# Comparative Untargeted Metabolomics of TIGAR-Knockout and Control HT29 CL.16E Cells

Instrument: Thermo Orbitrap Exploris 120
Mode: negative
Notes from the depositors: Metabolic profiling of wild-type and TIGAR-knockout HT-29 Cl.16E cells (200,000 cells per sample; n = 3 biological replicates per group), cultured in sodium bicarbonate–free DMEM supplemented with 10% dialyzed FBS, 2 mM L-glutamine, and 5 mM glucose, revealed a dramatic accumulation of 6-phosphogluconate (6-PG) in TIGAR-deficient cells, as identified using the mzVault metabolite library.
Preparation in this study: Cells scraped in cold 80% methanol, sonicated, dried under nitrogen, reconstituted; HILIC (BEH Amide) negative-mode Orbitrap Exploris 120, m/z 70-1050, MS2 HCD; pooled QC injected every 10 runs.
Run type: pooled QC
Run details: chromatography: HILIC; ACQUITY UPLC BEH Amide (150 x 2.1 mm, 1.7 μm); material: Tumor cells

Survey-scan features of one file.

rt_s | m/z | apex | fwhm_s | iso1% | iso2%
507 | 174.947 | 5.2e5 | 7 | - | -
507 | 273.883 | 4.4e5 | 10 | - | -
507 | 156.951 | 2.5e5 | 14 | - | -
507 | 176.936 | 2.1e5 | 6 | - | -
507 | 203.087 | 1.7e5 | 12 | - | -
507 | 319.016 | 1.2e5 | 23 | - | -
507 | 321.065 | 1.0e5 | 19 | - | -
507 | 198.983 | 7.8e4 | 7 | - | -
507 | 275.931 | 7.1e4 | 4 | - | -
507 | 252.979 | 2.5e5 | 11 | - | -
507 | 244.961 | 2.2e5 | 15 | - | -
507 | 336.899 | 1.3e5 | 10 | - | -
507 | 214.914 | 1.0e5 | 12 | - | -
507 | 296.883 | 7.7e4 | 9 | - | -
507 | 350.860 | 4.7e5 | 11 | - | -
507 | 394.905 | 3.7e5 | 8 | 30 | 17
507 | 372.865 | 3.5e5 | 9 | 23 | -
507 | 358.974 | 2.5e5 | 9 | 25 | 19
507 | 258.958 | 2.5e5 | 14 | - | -
507 | 328.958 | 2.0e5 | 11 | - | -
507 | 270.889 | 1.2e5 | 9 | - | -
507 | 167.983 | 1.1e5 | 36 | - | -
508 | 316.928 | 5.7e5 | 5 | 23 | 12
508 | 208.935 | 5.5e5 | 10 | - | -
508 | 176.895 | 4.6e5 | 9 | - | -
508 | 352.857 | 4.0e5 | 5 | 26 | 14
508 | 274.880 | 3.8e5 | 11 | - | -
508 | 288.909 | 2.6e5 | 9 | - | -
508 | 210.932 | 2.2e5 | 11 | - | -
508 | 280.997 | 1.9e5 | 10 | - | -
508 | 191.020 | 1.7e5 | 7 | - | -
508 | 330.956 | 9.6e4 | 9 | - | -
508 | 237.871 | 8.6e4 | 12 | - | -
508 | 287.911 | 8.4e4 | 9 | - | -
508 | 346.878 | 7.3e4 | 11 | - | -
508 | 373.045 | 6.9e4 | 8 | - | -
508 | 250.982 | 5.7e5 | 11 | - | -
508 | 286.912 | 5.6e5 | 10 | - | -
508 | 371.868 | 4.8e5 | 9 | - | -
508 | 236.953 | 3.8e5 | 13 | - | -
508 | 311.902 | 2.8e5 | 11 | - | -
508 | 304.928 | 2.1e5 | 11 | - | -
508 | 364.888 | 1.4e5 | 7 | - | -
508 | 226.951 | 1.4e5 | 16 | - | -
508 | 295.888 | 1.3e5 | 9 | - | -
508 | 240.871 | 1.2e5 | 12 | - | -
508 | 238.870 | 1.0e5 | 9 | - | -
508 | 186.933 | 7.0e4 | 8 | - | -
508 | 202.079 | 5.1e5 | 18 | - | -
508 | 257.960 | 3.4e5 | 13 | - | -
508 | 299.009 | 2.5e5 | 9 | - | -
508 | 312.900 | 1.5e5 | 11 | - | -
508 | 184.938 | 1.3e5 | 11 | - | -
508 | 157.944 | 8.5e4 | 15 | - | -
508 | 237.953 | 7.5e4 | 6 | - | -
508 | 251.981 | 6.9e4 | 7 | - | -
509 | 160.038 | 1.4e5 | 4 | - | -
509 | 309.101 | 1.0e5 | 30 | - | -
509 | 268.901 | 1.1e5 | 7 | - | -
509 | 188.966 | 9.1e4 | 12 | - | -
509 | 197.993 | 5.5e5 | 19 | - | -
509 | 176.929 | 2.5e5 | 38 | - | -
509 | 179.983 | 1.7e5 | 19 | - | -
509 | 332.884 | 1.2e5 | 16 | - | -
510 | 254.907 | 2.2e5 | 32 | - | -
510 | 267.054 | 1.0e5 | 19 | - | -
510 | 356.920 | 9.4e4 | 18 | - | -
510 | 392.850 | 8.6e4 | 12 | 32 | -
510 | 358.992 | 8.4e4 | 16 | 30 | -
510 | 154.940 | 1.4e5 | 9 | - | -
510 | 218.976 | 2.3e5 | 51 | - | -
510 | 339.167 | 8.3e4 | 43 | - | -
510 | 359.047 | 7.3e4 | 13 | - | -
511 | 194.940 | 5.8e5 | 41 | - | -
511 | 318.936 | 7.7e4 | 34 | - | -
511 | 371.104 | 7.1e4 | 15 | - | -
511 | 161.022 | 8.6e4 | 3 | - | -
512 | 222.030 | 1.2e5 | 17 | - | -
512 | 216.922 | 7.7e4 | 32 | - | -
513 | 314.873 | 1.6e5 | 21 | - | -
513 | 354.866 | 1.3e5 | 21 | - | -
514 | 197.998 | 9.1e4 | 8 | - | -
514 | 160.038 | 1.3e5 | 3 | - | -
515 | 278.943 | 1.4e5 | 38 | - | -
516 | 195.939 | 7.1e4 | 36 | - | -
517 | 160.038 | 1.2e5 | 1 | - | -
518 | 355.977 | 1.3e5 | 21 | - | -
518 | 154.941 | 8.1e4 | 4 | - | -
518 | 278.001 | 7.4e4 | 25 | - | -
518 | 391.908 | 9.6e4 | 19 | - | -
518 | 182.953 | 8.5e4 | 50 | - | -
519 | 313.931 | 2.6e5 | 25 | - | -
519 | 258.968 | 7.4e4 | 38 | - | -
519 | 180.840 | 7.2e4 | 42 | - | -
520 | 178.843 | 9.3e4 | 27 | - | -
521 | 160.038 | 1.2e5 | 3 | - | -
521 | 274.925 | 1.1e5 | 28 | - | -
522 | 237.946 | 7.4e4 | 32 | - | -
524 | 160.038 | 1.1e5 | 2 | - | -
525 | 234.932 | 1.5e5 | 34 | - | -
